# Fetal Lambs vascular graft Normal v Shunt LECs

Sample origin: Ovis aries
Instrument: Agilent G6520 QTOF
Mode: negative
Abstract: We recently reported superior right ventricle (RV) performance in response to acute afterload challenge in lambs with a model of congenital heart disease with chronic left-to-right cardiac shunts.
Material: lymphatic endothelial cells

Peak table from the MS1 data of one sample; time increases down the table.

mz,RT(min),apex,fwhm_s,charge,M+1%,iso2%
1087.396,6.55,1.7e3,11,-,-,-
450.629,6.55,1.5e3,11,-,-,-
305.201,6.55,1.4e3,11,-,-,-
733.385,6.55,1.4e3,8,-,-,-
311.155,6.55,1.3e3,6,-,-,-
766.354,6.57,4.8e3,11,-,-,-
765.357,6.57,4.7e3,11,-,-,-
764.356,6.57,4.2e3,11,-,-,-
624.475,6.57,3.8e3,11,-,-,-
740.374,6.57,3.8e3,11,-,-,-
382.693,6.57,3.7e3,11,-,-,-
682.424,6.57,3.5e3,11,-,-,-
1059.097,6.57,3.0e3,11,1,85,-
997.153,6.57,2.9e3,11,-,-,-
1118.035,6.57,2.9e3,11,-,-,-
1085.078,6.57,2.7e3,11,-,-,-
332.730,6.57,1.9e3,11,-,-,-
359.839,6.57,1.9e3,8,-,-,-
591.610,6.57,1.8e3,7,-,-,-
390.681,6.57,1.8e3,11,-,-,-
568.523,6.57,1.7e3,11,-,-,-
914.220,6.58,5.0e3,11,-,-,-
1144.018,6.58,5.0e3,11,1,80,-
279.220,6.58,4.8e3,11,1,21,-
283.251,6.58,4.0e3,11,-,-,-
1148.011,6.58,3.7e3,11,-,-,-
1001.146,6.58,3.7e3,11,1,68,-
650.455,6.58,3.7e3,11,-,-,-
248.963,6.58,3.4e3,6,-,-,-
508.576,6.58,2.9e3,11,-,-,-
1027.123,6.58,2.8e3,11,-,-,-
1031.843,6.58,2.6e3,11,-,-,-
821.318,6.58,2.4e3,11,-,-,-
59.024,6.58,1.7e3,11,-,-,-
243.950,6.58,1.7e3,11,-,-,-
1177.003,6.58,1.6e3,11,-,-,-
589.608,6.58,1.4e3,11,-,-,-
388.799,6.58,1.4e3,7,-,-,-
1185.984,6.58,1.3e3,11,-,-,-
795.333,6.60,5.0e3,11,-,-,-
856.271,6.60,5.0e3,11,-,-,-
883.252,6.60,4.5e3,11,1,87,-
999.150,6.60,4.0e3,11,-,-,-
1115.062,6.60,3.2e3,6,-,-,-
881.340,6.60,3.1e3,11,-,-,-
885.339,6.60,3.0e3,8,-,-,-
1024.130,6.60,2.7e3,11,1,58,-
254.891,6.60,2.5e3,11,-,-,-
252.894,6.60,2.3e3,11,-,-,-
675.436,6.60,2.2e3,11,-,-,-
938.208,6.60,2.1e3,11,-,-,-
414.779,6.60,2.0e3,6,-,-,-
1009.894,6.60,2.0e3,11,-,-,-
996.160,6.60,1.8e3,7,-,-,-
591.508,6.60,1.7e3,11,-,-,-
709.397,6.60,1.5e3,8,-,-,-
415.769,6.60,1.5e3,8,-,-,-
984.867,6.60,1.5e3,8,-,-,-
728.555,6.60,1.4e3,11,-,-,-
1086.733,6.60,1.4e3,7,3,262,-
626.472,6.60,1.4e3,11,-,-,-
975.164,6.60,1.3e3,11,-,-,-
998.150,6.62,3.6e3,11,-,-,-
1029.118,6.62,3.2e3,11,-,-,-
942.197,6.62,3.2e3,11,1,82,-
858.265,6.62,2.3e3,11,-,-,-
590.510,6.62,2.0e3,11,-,-,-
651.560,6.62,1.7e3,11,-,-,-
769.348,6.62,1.6e3,11,-,-,-
419.791,6.62,1.5e3,10,-,-,-
742.370,6.62,1.5e3,11,-,-,-
182.964,6.62,1.4e3,70,-,-,-
1124.706,6.62,1.3e3,11,-,-,-
388.683,6.63,4.6e3,11,-,-,-
648.458,6.63,4.6e3,11,-,-,-
767.353,6.63,3.8e3,11,-,-,-
822.310,6.63,3.7e3,11,-,-,-
1084.079,6.63,3.7e3,11,-,-,-
679.431,6.63,3.7e3,11,-,-,-
826.299,6.63,3.4e3,11,-,-,-
851.281,6.63,3.4e3,11,-,-,-
221.019,6.63,3.4e3,8,-,-,-
880.258,6.63,3.1e3,11,-,-,-
274.780,6.63,2.8e3,11,-,-,-
1055.114,6.63,2.1e3,11,-,-,-
865.898,6.63,2.0e3,11,-,-,-
617.486,6.63,1.9e3,11,-,-,-
256.888,6.63,1.9e3,11,-,-,-
788.347,6.63,1.7e3,10,-,-,-
967.688,6.63,1.6e3,11,-,-,-
216.921,6.63,1.6e3,14,-,-,-
882.887,6.63,1.5e3,11,-,-,-
1066.077,6.63,1.4e3,11,-,-,-
828.295,6.63,1.3e3,11,-,-,-
235.008,6.65,1.4e3,7,-,-,-
1117.208,6.67,3.2e3,5,-,-,-
292.845,6.67,2.5e3,9,-,-,-
1146.835,6.67,1.4e3,17,-,-,-
709.483,6.67,1.4e3,13,-,-,-
192.065,6.68,3.3e3,59,-,-,-
